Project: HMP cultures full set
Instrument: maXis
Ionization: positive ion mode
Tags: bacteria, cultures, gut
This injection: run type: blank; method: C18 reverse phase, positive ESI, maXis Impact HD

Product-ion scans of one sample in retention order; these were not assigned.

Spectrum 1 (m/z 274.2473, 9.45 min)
89.063 <12%>, 105.053 <7%>, 106.057 <11%>, 120.066 <10%>, 151.068 <8%>, 152.065 <9%>, 157.115 <10%>, 158.099 <8%>, 180.892 <10%>, 229.214 <10%>, 256.246 <5%>, 268.099 <7%>, 274.248 <100%>

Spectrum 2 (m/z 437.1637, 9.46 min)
85.013 <11%>, 136.053 <15%>, 167.997 <7%>, 203.080 <100%>, 204.086 <32%>, 205.083 <11%>, 207.088 <32%>, 208.107 <14%>, 235.093 <17%>, 239.125 <8%>, 255.978 <10%>, 267.049 <25%>, 267.073 <9%>, 269.936 <6%>, 273.059 <10%>, 318.114 <8%>, 347.988 <10%>, 366.126 <7%>, 399.017 <7%>, 435.152 <8%>, 435.254 <8%>, 435.325 <8%>

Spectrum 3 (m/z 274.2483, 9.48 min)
86.081 <7%>, 106.932 <6%>, 121.089 <9%>, 126.047 <9%>, 147.024 <7%>, 153.922 <6%>, 161.076 <10%>, 177.075 <10%>, 191.884 <7%>, 230.227 <10%>, 255.227 <7%>, 256.241 <33%>, 274.246 <100%>

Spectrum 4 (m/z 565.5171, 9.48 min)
281.268 <23%>, 282.253 <100%>, 283.255 <17%>, 299.278 <38%>, 300.282 <7%>, 309.299 <23%>, 310.282 <88%>, 311.286 <17%>, 327.307 <32%>, 328.312 <7%>, 565.516 <66%>

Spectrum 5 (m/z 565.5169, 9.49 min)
281.268 <26%>, 282.254 <96%>, 283.256 <18%>, 299.278 <36%>, 300.283 <7%>, 309.299 <24%>, 310.282 <100%>, 311.286 <22%>, 327.308 <33%>, 328.312 <6%>, 565.517 <73%>

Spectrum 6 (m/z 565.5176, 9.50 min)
281.267 <24%>, 282.253 <96%>, 283.256 <17%>, 299.278 <34%>, 300.280 <4%>, 309.298 <20%>, 310.282 <100%>, 311.287 <21%>, 327.309 <32%>, 328.308 <7%>, 565.519 <76%>

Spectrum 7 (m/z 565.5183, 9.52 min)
281.270 <19%>, 282.254 <92%>, 283.256 <17%>, 299.278 <32%>, 300.281 <7%>, 309.299 <22%>, 310.284 <100%>, 311.287 <21%>, 327.309 <29%>, 328.312 <6%>, 565.517 <63%>

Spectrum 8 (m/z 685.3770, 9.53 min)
122.082 <2%>, 133.068 <1%>, 208.883 <2%>, 229.090 <1%>, 253.107 <2%>, 267.052 <1%>, 269.077 <1%>, 282.021 <1%>, 309.268 <1%>, 309.295 <1%>, 310.300 <2%>, 327.309 <1%>, 344.984 <1%>, 346.070 <1%>, 432.254 <2%>, 484.326 <1%>, 498.991 <1%>, 553.039 <1%>, 565.504 <2%>, 565.546 <2%>, 567.525 <1%>, 596.725 <2%>, 647.052 <1%>, 665.402 <4%>, 667.331 <1%>, 682.419 <1%>, 682.536 <1%>, 685.376 <100%>

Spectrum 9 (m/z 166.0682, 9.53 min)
83.047 <4%>, 120.064 <100%>, 121.067 <13%>, 124.074 <4%>, 125.067 <4%>, 166.070 <22%>

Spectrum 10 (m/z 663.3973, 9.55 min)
205.038 <4%>, 233.013 <4%>, 251.021 <16%>, 267.070 <7%>, 289.079 <4%>, 307.084 <7%>, 309.250 <4%>, 327.047 <58%>, 328.047 <6%>, 363.132 <4%>, 383.106 <47%>, 384.112 <15%>, 385.119 <7%>, 439.166 <51%>, 440.168 <28%>, 441.181 <9%>, 495.224 <46%>, 495.269 <12%>, 496.221 <12%>, 551.275 <27%>, 552.245 <5%>, 552.288 <13%>, 607.339 <84%>, 607.562 <7%>, 608.345 <19%>, 608.462 <5%>, 609.350 <6%>, 663.399 <100%>

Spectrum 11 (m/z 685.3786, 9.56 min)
162.983 <1%>, 206.073 <1%>, 241.069 <1%>, 350.093 <1%>, 370.128 <1%>, 473.083 <1%>, 567.541 <1%>, 594.110 <1%>, 641.893 <1%>, 646.993 <1%>, 665.386 <1%>, 667.158 <1%>, 672.570 <1%>, 676.038 <1%>, 683.465 <1%>, 685.379 <100%>

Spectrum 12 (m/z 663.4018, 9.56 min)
87.067 <9%>, 96.898 <10%>, 147.096 <8%>, 156.987 <7%>, 214.965 <6%>, 251.023 <31%>, 271.084 <6%>, 327.049 <36%>, 328.054 <14%>, 329.072 <7%>, 383.112 <55%>, 439.168 <62%>, 439.222 <8%>, 440.176 <22%>, 441.161 <7%>, 465.673 <7%>, 495.224 <79%>, 495.291 <8%>, 496.232 <28%>, 496.808 <7%>, 497.222 <7%>, 551.290 <16%>, 552.295 <8%>, 607.342 <75%>, 608.342 <43%>, 614.440 <6%>, 627.533 <7%>, 663.398 <100%>

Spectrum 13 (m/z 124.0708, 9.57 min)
80.044 <3%>, 106.059 <12%>, 124.070 <100%>

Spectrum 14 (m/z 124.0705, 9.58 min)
74.921 <3%>, 78.021 <3%>, 80.036 <2%>, 83.045 <5%>, 104.040 <2%>, 106.060 <4%>, 124.071 <100%>

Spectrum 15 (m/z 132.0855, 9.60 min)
86.081 <100%>, 96.995 <6%>, 121.950 <3%>, 132.086 <40%>

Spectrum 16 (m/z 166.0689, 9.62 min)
103.038 <4%>, 107.033 <5%>, 120.065 <100%>, 121.067 <15%>, 124.070 <6%>, 148.072 <3%>, 166.070 <22%>

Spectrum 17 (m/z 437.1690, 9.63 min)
136.058 <16%>, 190.885 <9%>, 190.960 <7%>, 203.083 <100%>, 204.082 <8%>, 207.093 <14%>, 261.099 <5%>, 267.052 <7%>, 267.087 <7%>, 268.091 <6%>, 273.088 <9%>, 316.133 <9%>, 364.157 <5%>, 369.783 <5%>, 377.284 <4%>, 393.174 <5%>, 422.239 <7%>

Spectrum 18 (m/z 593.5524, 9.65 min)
282.258 <4%>, 309.300 <29%>, 310.285 <100%>, 311.288 <22%>, 327.312 <26%>, 328.312 <11%>, 593.554 <32%>

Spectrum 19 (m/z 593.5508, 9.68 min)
250.139 <3%>, 309.302 <31%>, 310.286 <100%>, 311.288 <30%>, 312.284 <4%>, 327.309 <31%>, 328.317 <4%>, 593.553 <43%>

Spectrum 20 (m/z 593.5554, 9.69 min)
309.305 <15%>, 310.286 <100%>, 311.286 <14%>, 327.310 <34%>, 328.308 <8%>, 593.552 <42%>

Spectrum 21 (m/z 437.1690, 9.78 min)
105.055 <4%>, 119.032 <7%>, 136.062 <39%>, 143.042 <4%>, 184.870 <10%>, 202.893 <4%>, 203.085 <100%>, 204.046 <7%>, 205.874 <4%>, 207.098 <10%>, 208.100 <5%>, 213.026 <6%>, 235.092 <8%>, 255.887 <4%>, 262.992 <4%>, 267.056 <5%>, 267.097 <4%>, 267.988 <4%>, 287.083 <4%>, 302.981 <5%>, 307.195 <5%>, 312.129 <7%>, 321.120 <5%>, 323.183 <4%>, 354.155 <5%>, 370.792 <5%>, 395.422 <5%>, 419.008 <7%>

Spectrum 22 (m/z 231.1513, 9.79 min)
83.038 <6%>, 86.081 <100%>, 87.087 <8%>, 110.052 <4%>, 118.062 <3%>, 148.077 <4%>, 162.981 <5%>, 174.054 <3%>, 184.124 <3%>, 184.872 <3%>, 185.151 <4%>, 187.087 <8%>, 188.893 <6%>, 190.964 <4%>, 231.149 <20%>

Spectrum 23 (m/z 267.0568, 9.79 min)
83.071 <11%>, 95.069 <11%>, 98.903 <9%>, 103.040 <9%>, 165.037 <4%>, 166.066 <9%>, 173.103 <5%>, 203.060 <5%>, 212.146 <12%>, 221.059 <11%>, 226.238 <13%>, 267.058 <100%>

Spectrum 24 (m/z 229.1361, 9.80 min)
86.083 <56%>, 107.071 <3%>, 116.055 <4%>, 131.075 <3%>, 132.086 <2%>, 133.066 <2%>, 145.937 <2%>, 153.120 <2%>, 162.078 <2%>, 162.982 <4%>, 169.083 <2%>, 173.961 <2%>, 181.079 <4%>, 183.133 <7%>, 184.134 <2%>, 185.952 <2%>, 211.108 <2%>, 229.136 <100%>

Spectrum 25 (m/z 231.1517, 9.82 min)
86.082 <100%>, 87.087 <9%>, 96.904 <3%>, 118.070 <9%>, 132.092 <4%>, 184.875 <4%>, 185.150 <5%>, 231.150 <26%>

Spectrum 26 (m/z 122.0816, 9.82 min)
103.035 <4%>, 105.056 <100%>, 106.061 <5%>, 122.081 <31%>

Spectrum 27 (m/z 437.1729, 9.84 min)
97.082 <3%>, 117.979 <4%>, 136.059 <17%>, 152.021 <4%>, 155.095 <6%>, 185.081 <4%>, 186.878 <6%>, 202.830 <3%>, 203.085 <100%>, 204.092 <14%>, 205.081 <3%>, 207.097 <9%>, 208.939 <5%>, 211.087 <3%>, 235.095 <8%>, 260.043 <4%>, 267.043 <7%>, 269.087 <4%>, 273.034 <3%>, 282.276 <4%>, 293.047 <4%>, 332.146 <3%>, 353.139 <3%>, 368.135 <4%>, 376.918 <3%>, 434.271 <4%>, 437.173 <8%>

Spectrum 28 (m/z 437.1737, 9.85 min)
119.026 <5%>, 136.018 <5%>, 136.036 <4%>, 136.060 <27%>, 185.082 <9%>, 202.062 <3%>, 203.086 <100%>, 204.094 <7%>, 204.973 <3%>, 207.094 <31%>, 209.067 <5%>, 210.026 <4%>, 211.037 <4%>, 235.077 <4%>, 235.091 <4%>, 257.031 <5%>, 267.047 <4%>, 267.082 <7%>, 269.036 <5%>, 269.091 <4%>, 273.036 <4%>, 293.070 <4%>, 324.983 <4%>, 345.077 <4%>, 347.952 <4%>, 366.138 <5%>, 366.975 <4%>, 435.222 <4%>

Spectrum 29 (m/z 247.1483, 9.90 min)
80.930 <4%>, 84.063 <7%>, 88.026 <5%>, 107.046 <7%>, 124.072 <100%>, 125.078 <13%>, 132.092 <12%>, 135.953 <6%>, 137.048 <7%>, 148.069 <9%>, 166.039 <3%>, 181.081 <6%>, 181.128 <6%>, 188.048 <6%>, 189.111 <7%>, 201.101 <22%>, 204.889 <3%>, 206.117 <7%>, 212.068 <10%>, 229.105 <5%>

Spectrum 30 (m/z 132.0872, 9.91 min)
86.083 <100%>, 87.086 <3%>, 97.990 <5%>, 121.950 <7%>, 132.088 <49%>

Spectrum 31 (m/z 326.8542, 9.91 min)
90.939 <8%>, 90.961 <100%>, 91.967 <12%>, 120.067 <9%>, 154.156 <15%>, 158.953 <15%>, 158.985 <12%>, 166.070 <27%>, 184.871 <9%>, 189.004 <7%>, 192.879 <6%>, 215.122 <9%>, 217.069 <10%>, 257.081 <10%>, 261.878 <6%>, 264.103 <7%>, 267.057 <16%>, 268.057 <10%>, 292.093 <5%>, 308.096 <13%>, 310.075 <8%>, 310.107 <21%>

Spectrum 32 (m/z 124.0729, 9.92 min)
80.036 <2%>, 83.048 <4%>, 102.025 <1%>, 105.948 <1%>, 106.062 <2%>, 108.056 <1%>, 124.074 <100%>

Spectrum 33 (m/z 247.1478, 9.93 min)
80.934 <14%>, 86.084 <17%>, 88.062 <17%>, 90.963 <9%>, 102.079 <11%>, 123.080 <9%>, 124.070 <100%>, 125.063 <6%>, 125.080 <23%>, 166.072 <11%>, 170.053 <10%>, 181.082 <12%>, 181.929 <9%>, 183.097 <9%>, 188.022 <9%>, 189.043 <10%>, 189.101 <14%>, 190.134 <7%>, 201.109 <11%>, 229.104 <7%>, 230.122 <8%>

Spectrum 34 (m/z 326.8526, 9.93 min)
80.934 <10%>, 82.930 <5%>, 90.962 <100%>, 144.028 <9%>, 148.073 <8%>, 158.001 <7%>, 158.950 <8%>, 178.070 <9%>, 197.109 <6%>, 238.863 <7%>, 257.077 <5%>, 266.090 <7%>, 267.061 <7%>, 267.075 <10%>, 280.185 <9%>, 283.307 <9%>, 310.076 <6%>, 310.109 <12%>, 325.239 <6%>

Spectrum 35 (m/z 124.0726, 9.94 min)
79.039 <2%>, 80.035 <2%>, 83.048 <5%>, 106.059 <3%>, 107.043 <5%>, 124.072 <100%>

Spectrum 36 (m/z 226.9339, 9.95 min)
90.963 <100%>, 108.975 <8%>, 153.035 <10%>, 154.086 <5%>, 158.947 <16%>, 159.086 <7%>, 159.941 <6%>, 167.162 <5%>, 184.192 <19%>, 184.974 <7%>, 186.954 <7%>

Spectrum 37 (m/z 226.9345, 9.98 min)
82.051 <5%>, 90.964 <100%>, 111.116 <5%>, 118.020 <4%>, 125.021 <5%>, 158.949 <12%>, 167.165 <5%>, 180.035 <5%>, 183.097 <10%>, 184.183 <9%>, 186.972 <3%>

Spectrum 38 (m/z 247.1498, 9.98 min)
83.048 <5%>, 84.052 <4%>, 107.048 <5%>, 120.064 <5%>, 124.073 <100%>, 125.069 <8%>, 133.038 <5%>, 141.088 <4%>, 148.070 <4%>, 149.080 <4%>, 162.883 <5%>, 165.099 <12%>, 185.978 <5%>, 189.095 <3%>, 190.097 <4%>, 206.116 <4%>, 208.950 <3%>, 247.151 <10%>

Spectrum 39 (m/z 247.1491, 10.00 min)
124.073 <100%>, 125.080 <9%>, 148.074 <14%>, 165.096 <7%>, 206.126 <8%>, 207.128 <4%>, 247.151 <12%>

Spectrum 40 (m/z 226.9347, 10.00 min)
83.072 <6%>, 84.067 <8%>, 90.964 <100%>, 97.090 <8%>, 111.102 <6%>, 147.078 <6%>, 158.945 <15%>, 167.069 <4%>, 169.936 <9%>, 171.076 <6%>, 184.185 <9%>, 185.197 <9%>, 206.107 <8%>

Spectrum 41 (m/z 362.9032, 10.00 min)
90.963 <100%>, 91.040 <11%>, 121.088 <5%>, 123.044 <8%>, 140.030 <5%>, 158.907 <11%>, 158.950 <91%>, 162.032 <5%>, 200.843 <5%>, 226.002 <6%>, 226.935 <62%>, 229.072 <3%>, 268.034 <6%>, 361.118 <5%>, 361.223 <7%>

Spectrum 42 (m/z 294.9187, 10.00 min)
83.073 <4%>, 90.964 <100%>, 91.043 <7%>, 97.095 <6%>, 131.047 <4%>, 158.172 <4%>, 158.948 <31%>, 184.872 <6%>, 199.967 <4%>, 202.058 <3%>, 224.139 <6%>, 226.928 <22%>, 233.088 <5%>, 235.194 <6%>, 254.122 <6%>, 254.259 <7%>, 263.105 <6%>, 276.153 <5%>

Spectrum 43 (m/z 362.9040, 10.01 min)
90.964 <100%>, 158.949 <75%>, 177.102 <3%>, 181.072 <3%>, 182.870 <4%>, 201.118 <3%>, 226.934 <29%>, 229.154 <5%>, 308.040 <3%>, 361.253 <5%>

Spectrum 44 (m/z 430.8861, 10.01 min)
90.963 <30%>, 158.950 <29%>, 226.934 <100%>, 230.969 <4%>

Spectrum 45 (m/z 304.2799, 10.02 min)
91.041 <31%>, 97.085 <2%>, 118.076 <3%>, 164.918 <1%>, 169.974 <2%>, 174.009 <3%>, 212.225 <22%>, 213.224 <3%>, 215.007 <2%>, 249.107 <2%>, 284.277 <2%>, 302.274 <3%>, 304.279 <100%>

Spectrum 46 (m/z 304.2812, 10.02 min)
84.070 <2%>, 90.963 <5%>, 91.042 <28%>, 113.044 <3%>, 115.950 <2%>, 153.029 <3%>, 171.056 <2%>, 176.103 <2%>, 199.974 <2%>, 201.109 <2%>, 207.113 <2%>, 212.213 <6%>, 213.228 <5%>, 235.093 <2%>, 249.131 <3%>, 255.056 <2%>, 257.107 <2%>, 267.020 <2%>, 269.286 <2%>, 302.160 <1%>, 302.282 <8%>, 304.279 <100%>

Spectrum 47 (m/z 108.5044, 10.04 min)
77.987 <16%>, 85.996 <5%>, 86.991 <100%>, 87.990 <7%>, 94.999 <11%>, 95.996 <87%>, 96.997 <8%>, 97.996 <7%>, 105.001 <9%>, 106.000 <15%>, 107.000 <4%>

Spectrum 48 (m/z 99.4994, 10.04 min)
78.985 <7%>, 83.985 <4%>, 86.991 <26%>, 87.992 <65%>, 88.987 <6%>, 90.934 <5%>, 92.935 <4%>, 95.995 <12%>, 96.996 <100%>, 97.995 <22%>

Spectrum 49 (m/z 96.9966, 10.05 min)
77.987 <5%>, 85.996 <4%>, 86.991 <100%>, 94.998 <9%>

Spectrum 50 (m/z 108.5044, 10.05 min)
77.985 <11%>, 85.994 <7%>, 86.991 <100%>, 87.992 <5%>, 90.933 <3%>, 94.999 <6%>, 95.996 <82%>, 96.997 <6%>, 105.002 <13%>, 106.000 <5%>

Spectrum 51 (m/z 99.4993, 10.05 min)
74.927 <3%>, 78.986 <11%>, 86.991 <33%>, 87.991 <52%>, 88.990 <10%>, 90.934 <9%>, 92.934 <4%>, 95.997 <34%>, 96.996 <100%>, 97.994 <13%>
